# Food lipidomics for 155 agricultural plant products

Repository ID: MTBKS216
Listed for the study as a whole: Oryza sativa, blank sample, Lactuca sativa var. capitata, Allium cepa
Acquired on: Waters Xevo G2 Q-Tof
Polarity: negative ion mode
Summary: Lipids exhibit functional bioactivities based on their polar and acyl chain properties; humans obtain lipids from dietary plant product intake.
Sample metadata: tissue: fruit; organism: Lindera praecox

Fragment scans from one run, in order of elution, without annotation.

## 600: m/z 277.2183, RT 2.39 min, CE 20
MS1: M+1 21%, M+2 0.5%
dominant (> 50 %)	147.9294, 170.7827

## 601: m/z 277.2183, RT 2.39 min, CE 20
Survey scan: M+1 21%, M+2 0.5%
dominant (> 50 %)	135.0897, 207.3657, 259.2076

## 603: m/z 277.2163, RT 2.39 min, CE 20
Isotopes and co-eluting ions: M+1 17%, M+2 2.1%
dominant (> 50 %)	140.6949, 142.1959, 197.6784, 277.2128
major (15–50 %)	207.8496

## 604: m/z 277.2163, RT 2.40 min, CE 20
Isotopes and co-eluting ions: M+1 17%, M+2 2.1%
dominant (> 50 %)	259.2100
major (15–50 %)	222.8493

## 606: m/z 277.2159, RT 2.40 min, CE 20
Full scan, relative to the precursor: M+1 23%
dominant (> 50 %)	147.4092, 163.4922

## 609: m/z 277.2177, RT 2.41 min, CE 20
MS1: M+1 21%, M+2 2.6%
dominant (> 50 %)	156.9069, 277.2139

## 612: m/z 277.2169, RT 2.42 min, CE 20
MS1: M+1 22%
dominant (> 50 %)	115.3049

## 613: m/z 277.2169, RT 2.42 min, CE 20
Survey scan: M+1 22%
dominant (> 50 %)	277.2151

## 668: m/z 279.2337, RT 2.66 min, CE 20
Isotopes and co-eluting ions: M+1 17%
dominant (> 50 %)	179.0723, 197.9822, 208.8593

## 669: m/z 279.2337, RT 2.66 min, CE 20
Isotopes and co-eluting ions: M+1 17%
dominant (> 50 %)	159.8958, 216.0452
major (15–50 %)	207.8667

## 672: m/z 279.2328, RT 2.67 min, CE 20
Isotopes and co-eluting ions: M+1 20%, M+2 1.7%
dominant (> 50 %)	128.0286, 205.8617, 207.8612, 243.8600

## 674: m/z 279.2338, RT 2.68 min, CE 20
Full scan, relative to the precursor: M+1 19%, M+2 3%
dominant (> 50 %)	279.2375
minor (4–15 %)	179.1401, 200.4387, 261.4576

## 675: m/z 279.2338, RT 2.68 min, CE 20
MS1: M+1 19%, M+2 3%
dominant (> 50 %)	279.2357
minor (4–15 %)	156.9482, 261.2268
trace (≤ 4 %)	99.9238, 118.9374, 209.8746

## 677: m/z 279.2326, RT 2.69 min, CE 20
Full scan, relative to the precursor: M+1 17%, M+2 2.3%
dominant (> 50 %)	279.2365
minor (4–15 %)	107.0161, 243.2110

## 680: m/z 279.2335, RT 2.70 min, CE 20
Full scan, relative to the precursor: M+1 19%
dominant (> 50 %)	279.2322
minor (4–15 %)	165.5873

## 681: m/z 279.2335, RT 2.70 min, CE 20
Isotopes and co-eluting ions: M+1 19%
dominant (> 50 %)	146.8918
major (15–50 %)	120.0528

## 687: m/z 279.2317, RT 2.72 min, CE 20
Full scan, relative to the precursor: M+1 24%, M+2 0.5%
dominant (> 50 %)	114.8912, 176.0385

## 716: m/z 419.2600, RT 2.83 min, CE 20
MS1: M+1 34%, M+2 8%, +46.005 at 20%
dominant (> 50 %)	281.1063, 350.1863, 351.1978, 419.2577
major (15–50 %)	195.9986, 212.0449, 222.1084, 263.1043, 266.1656, 279.1054, 282.1161, 307.1340, 323.1915, 349.1939, 352.1960
minor (4–15 %)	134.0367, 170.0357, 212.0572

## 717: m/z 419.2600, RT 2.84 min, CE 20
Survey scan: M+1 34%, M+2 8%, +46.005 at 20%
dominant (> 50 %)	281.1202, 351.1996
major (15–50 %)	121.0627, 159.0493, 170.0763, 181.0641, 185.0612, 212.0473, 235.1111, 247.0767, 253.1253, 263.1079, 266.0894, 282.1251, 350.1831, 352.2107, 392.2518, 419.2612

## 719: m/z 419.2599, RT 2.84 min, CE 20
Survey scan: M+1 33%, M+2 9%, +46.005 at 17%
dominant (> 50 %)	281.1186, 350.1917, 351.1999, 419.2554
major (15–50 %)	121.0621, 159.0443, 174.0698, 211.0834, 212.0443, 245.1069, 263.1106, 268.1198, 279.1165, 282.1296
minor (4–15 %)	210.0797, 220.0928, 228.0768, 245.0916

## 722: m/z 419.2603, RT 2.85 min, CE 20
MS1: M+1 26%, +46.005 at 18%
dominant (> 50 %)	263.1056, 281.1190, 350.1906, 419.2549
major (15–50 %)	121.0710, 161.0573, 196.0907, 212.0863, 228.0657, 235.1002, 254.1336, 263.1198, 282.1258, 283.1305, 335.2956, 336.1692, 351.1972, 352.1970

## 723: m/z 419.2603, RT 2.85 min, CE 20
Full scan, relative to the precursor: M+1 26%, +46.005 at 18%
dominant (> 50 %)	281.1205, 351.1919, 419.2605
major (15–50 %)	212.0478, 227.0725, 247.0782, 282.1251, 349.1818, 350.1822
minor (4–15 %)	132.0592, 181.0762, 228.0887, 235.1124, 238.0921, 238.1336, 263.0989, 266.1043, 352.2047

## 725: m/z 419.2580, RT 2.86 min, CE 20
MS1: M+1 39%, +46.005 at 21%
dominant (> 50 %)	281.1128, 419.2588
major (15–50 %)	227.0742, 263.1010, 282.1138, 333.1750, 350.1877, 351.1895
minor (4–15 %)	170.0790, 228.0856, 253.1255, 280.1159, 285.1539, 307.1401, 335.1479, 352.1921, 352.2104, 375.3279

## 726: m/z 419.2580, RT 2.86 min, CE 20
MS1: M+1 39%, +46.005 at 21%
dominant (> 50 %)	281.1167, 351.1980
major (15–50 %)	248.0555, 261.0963, 281.1324, 282.1259, 350.1736, 419.2607
minor (4–15 %)	147.0433, 183.8658, 228.0739, 239.0784, 263.0939, 266.0936, 267.0887, 322.2049, 330.1743, 357.3059

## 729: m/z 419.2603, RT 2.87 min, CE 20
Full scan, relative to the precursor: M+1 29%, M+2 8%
dominant (> 50 %)	281.1181, 282.1260, 350.1931, 351.1978
major (15–50 %)	133.0676, 161.0586, 199.0665, 207.0830, 228.0757, 241.0957, 263.1143, 269.1101, 349.2030, 352.2075, 419.2603
minor (4–15 %)	266.0981, 377.3870, 398.0209

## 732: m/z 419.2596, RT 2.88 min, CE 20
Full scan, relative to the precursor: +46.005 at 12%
dominant (> 50 %)	281.1215, 349.1789, 350.1903, 351.1977, 419.2637
major (15–50 %)	161.0620, 187.0741, 235.1128, 237.1376, 263.1050, 265.0891, 283.1296, 285.1368, 333.1946, 357.3173, 377.3803, 391.2536
minor (4–15 %)	185.0609

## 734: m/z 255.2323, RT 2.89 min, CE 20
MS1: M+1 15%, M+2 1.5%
dominant (> 50 %)	255.2372
minor (4–15 %)	255.2108
trace (≤ 4 %)	255.2784, 255.3178

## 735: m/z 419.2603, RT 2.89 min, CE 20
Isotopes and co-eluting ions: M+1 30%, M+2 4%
dominant (> 50 %)	281.1202, 282.1229, 350.1811, 377.3701, 419.2557
major (15–50 %)	237.1314, 238.1289, 253.1213, 263.1036, 349.1775, 351.2054, 352.1684, 352.2064
minor (4–15 %)	123.8675, 162.8404, 264.1075, 295.1479, 357.2978

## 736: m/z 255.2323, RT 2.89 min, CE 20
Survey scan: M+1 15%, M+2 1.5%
dominant (> 50 %)	255.2321
minor (4–15 %)	172.1350

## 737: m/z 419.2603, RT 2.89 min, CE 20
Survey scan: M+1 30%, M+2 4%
dominant (> 50 %)	281.1236, 350.1897, 351.1999, 419.2633
major (15–50 %)	185.0728, 213.0548, 223.1146, 227.0638, 237.1146, 262.0921, 263.1124, 264.1139, 322.2008, 351.3907, 357.3219, 377.3790, 383.1122, 417.2319

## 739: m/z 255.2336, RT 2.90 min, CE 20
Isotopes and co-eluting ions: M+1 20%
dominant (> 50 %)	255.2375
minor (4–15 %)	106.0462

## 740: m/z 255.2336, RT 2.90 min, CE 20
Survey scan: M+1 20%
dominant (> 50 %)	212.8359

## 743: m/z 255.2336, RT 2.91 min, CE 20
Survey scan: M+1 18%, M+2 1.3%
dominant (> 50 %)	255.2384

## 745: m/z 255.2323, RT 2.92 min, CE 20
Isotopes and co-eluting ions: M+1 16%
dominant (> 50 %)	255.2330
major (15–50 %)	187.0326

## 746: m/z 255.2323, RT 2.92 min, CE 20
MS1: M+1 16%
dominant (> 50 %)	255.2295

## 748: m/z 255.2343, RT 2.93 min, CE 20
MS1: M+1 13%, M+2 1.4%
dominant (> 50 %)	147.5264, 201.8316

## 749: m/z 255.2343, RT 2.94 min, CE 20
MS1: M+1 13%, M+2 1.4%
dominant (> 50 %)	138.9984, 167.8670, 201.8334, 255.2325

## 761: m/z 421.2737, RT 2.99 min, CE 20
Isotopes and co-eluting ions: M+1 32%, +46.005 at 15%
dominant (> 50 %)	241.0877, 421.2780
major (15–50 %)	121.0290, 211.0801, 214.0994, 307.2067, 311.1617, 351.1981
minor (4–15 %)	145.0327, 146.0381, 198.0664, 227.0645, 242.0888, 267.1062, 269.1236, 283.1344, 310.1548, 312.1771

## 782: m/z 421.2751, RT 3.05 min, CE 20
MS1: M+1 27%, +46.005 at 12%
dominant (> 50 %)	421.2805
major (15–50 %)	241.0893
minor (4–15 %)	172.0551, 174.0665, 178.1392, 197.1005, 201.0643, 211.0697, 235.1108, 241.1047, 242.0889, 306.7512, 307.2053, 310.1632, 311.1655, 323.1921, 351.1894, 351.2063

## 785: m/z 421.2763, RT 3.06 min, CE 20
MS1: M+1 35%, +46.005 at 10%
dominant (> 50 %)	421.2709
major (15–50 %)	197.0995, 241.0872, 283.1747, 284.1284, 295.1428, 307.2017, 351.1731
minor (4–15 %)	212.0841, 213.0984, 225.0794, 228.0746, 237.1272, 303.7954, 310.1595, 337.1878, 339.1768, 351.2144

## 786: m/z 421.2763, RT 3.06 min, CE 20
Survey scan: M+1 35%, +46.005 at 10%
dominant (> 50 %)	421.2787
major (15–50 %)	195.0837, 213.0927, 241.0859, 242.0934, 283.1687, 310.1599, 324.2071
minor (4–15 %)	142.0486, 146.0383, 159.0437, 211.0761, 239.0988, 268.1222, 283.1427, 337.1828, 351.1924, 351.2088

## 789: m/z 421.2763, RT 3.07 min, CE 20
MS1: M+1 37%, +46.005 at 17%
dominant (> 50 %)	241.0866, 307.1971, 311.1666, 351.1989
major (15–50 %)	188.0436, 195.0843, 196.0950, 197.0940, 211.0361, 217.0713, 242.0913, 256.1408, 258.1660, 283.1347, 283.1843, 310.1529, 310.1786, 337.1755

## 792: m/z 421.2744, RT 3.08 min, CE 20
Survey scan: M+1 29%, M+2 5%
dominant (> 50 %)	241.0884, 421.2704
major (15–50 %)	186.0727, 188.0475, 196.0927, 197.0984, 200.0786, 283.1394, 310.1599, 325.1561, 393.2759
minor (4–15 %)	198.1046, 227.0688, 241.0506, 241.1264, 267.1006, 310.3052, 350.1978

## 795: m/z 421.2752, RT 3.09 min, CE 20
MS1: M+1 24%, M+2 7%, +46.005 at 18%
dominant (> 50 %)	421.2710
major (15–50 %)	241.0863, 270.1555, 304.8484, 352.2015
minor (4–15 %)	174.0632, 197.0973, 199.0752, 269.1217, 283.1255, 283.1902, 285.1520, 294.1794, 307.2080, 310.1500, 337.1779, 351.1890, 351.2122

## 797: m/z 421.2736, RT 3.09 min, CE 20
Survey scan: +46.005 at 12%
dominant (> 50 %)	421.2686
major (15–50 %)	145.0234, 215.1353, 241.0908, 242.1039, 283.1333, 310.1614, 351.2016
minor (4–15 %)	146.0369, 172.0397, 197.1044, 213.0850, 215.0657, 228.0785, 283.1648, 324.2035, 338.2121, 393.2727

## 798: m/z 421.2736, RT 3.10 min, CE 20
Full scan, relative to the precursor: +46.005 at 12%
dominant (> 50 %)	241.0877, 421.2781
major (15–50 %)	171.0447
minor (4–15 %)	146.0379, 159.0506, 172.0785, 177.1175, 183.0819, 184.0817, 202.1039, 211.0682, 211.0828, 213.0935, 239.0752, 242.0925, 255.1375, 283.1487, 310.1616

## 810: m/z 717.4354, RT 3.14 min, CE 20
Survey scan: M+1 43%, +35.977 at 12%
dominant (> 50 %)	165.0134, 166.0123, 288.0652
major (15–50 %)	108.1234, 122.0267, 138.0329, 164.0112, 165.0252, 178.0337, 179.0399, 289.0642, 309.2905
minor (4–15 %)	122.0440, 164.0404, 290.0889, 423.1674, 569.2473, 631.3521

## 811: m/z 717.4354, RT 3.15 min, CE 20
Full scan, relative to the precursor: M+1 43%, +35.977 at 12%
dominant (> 50 %)	138.0388, 165.0206, 290.0677
major (15–50 %)	138.0232, 163.9981, 166.0240, 288.0686, 289.0607, 447.3200, 673.4301
minor (4–15 %)	122.0342, 157.0589, 289.0819, 363.1667, 717.4286

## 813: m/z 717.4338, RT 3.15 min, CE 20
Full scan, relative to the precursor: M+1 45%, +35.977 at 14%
dominant (> 50 %)	165.0156, 288.0638
major (15–50 %)	122.0373, 138.0354, 166.0244, 288.1745, 289.0612
minor (4–15 %)	109.8419, 150.0332, 167.0333, 179.0369, 181.0342, 525.0658, 555.4583, 594.3907, 717.4232

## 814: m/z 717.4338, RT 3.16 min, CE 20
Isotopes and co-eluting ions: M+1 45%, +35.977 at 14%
dominant (> 50 %)	177.1333
major (15–50 %)	138.0302, 164.0090, 165.0190, 165.0279, 288.0638, 289.0718
minor (4–15 %)	122.0427, 136.0217, 166.0267, 177.1677, 177.2002, 230.0672

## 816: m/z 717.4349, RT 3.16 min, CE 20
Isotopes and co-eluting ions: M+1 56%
dominant (> 50 %)	165.0199, 288.0690
major (15–50 %)	164.0157, 179.0398
minor (4–15 %)	122.0399, 132.8791, 138.0294, 163.9952, 180.0368, 243.0619, 289.0713, 681.4369
trace (≤ 4 %)	125.0219, 166.0201, 203.0646, 288.8967, 289.0442, 525.5211

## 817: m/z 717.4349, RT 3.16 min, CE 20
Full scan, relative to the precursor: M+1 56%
dominant (> 50 %)	165.0192
major (15–50 %)	138.0335, 150.0445, 153.0005, 179.0426, 288.0628, 289.0781
minor (4–15 %)	150.0250, 165.0867, 176.0485, 179.0332, 244.0723, 287.0356, 288.0451, 505.8162, 521.3571, 554.3871, 702.5253

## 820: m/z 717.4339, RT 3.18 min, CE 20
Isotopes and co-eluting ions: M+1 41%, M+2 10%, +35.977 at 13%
dominant (> 50 %)	165.0200, 288.0574
major (15–50 %)	122.0384, 138.0295, 179.0367, 288.0785, 420.1308
minor (4–15 %)	123.0421, 255.2361, 289.0728, 390.0088, 461.2943, 673.5011

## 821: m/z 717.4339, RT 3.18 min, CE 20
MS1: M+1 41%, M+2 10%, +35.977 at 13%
dominant (> 50 %)	165.0193, 288.0653
major (15–50 %)	166.0281, 167.0274, 179.0333
minor (4–15 %)	101.0257, 135.8926, 152.9925, 180.0485, 188.0510, 219.8638, 286.0426, 289.0640, 631.3709

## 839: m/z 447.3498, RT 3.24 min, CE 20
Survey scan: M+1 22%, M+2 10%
dominant (> 50 %)	385.3526, 403.3529
major (15–50 %)	132.0620, 361.3455, 363.3201, 377.3261, 385.2815, 386.3534, 404.3679
minor (4–15 %)	303.9949, 333.3195, 336.3011, 357.3528, 359.3401, 361.3601, 375.3612, 404.3444, 407.4916

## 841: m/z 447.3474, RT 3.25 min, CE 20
dominant (> 50 %)	361.3451, 385.3539, 386.3541, 403.3551, 447.3442
major (15–50 %)	336.3602, 363.3265, 375.3708
minor (4–15 %)	329.2997, 329.3287, 333.3069, 335.3228, 362.3535, 363.3048, 363.3494, 380.3773, 387.3677, 406.3007

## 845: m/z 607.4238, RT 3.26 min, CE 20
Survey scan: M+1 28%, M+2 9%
dominant (> 50 %)	100.9391, 250.2223, 592.5670

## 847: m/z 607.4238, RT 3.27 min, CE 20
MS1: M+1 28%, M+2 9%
dominant (> 50 %)	176.8765
major (15–50 %)	162.8430, 323.7993, 446.3629

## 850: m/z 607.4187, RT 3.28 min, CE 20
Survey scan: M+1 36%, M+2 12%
dominant (> 50 %)	123.0838, 160.8394, 188.1436, 339.3242, 562.4209

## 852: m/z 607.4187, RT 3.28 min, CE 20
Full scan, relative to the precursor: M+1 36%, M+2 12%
dominant (> 50 %)	160.8488, 393.2572, 469.2566, 543.2723
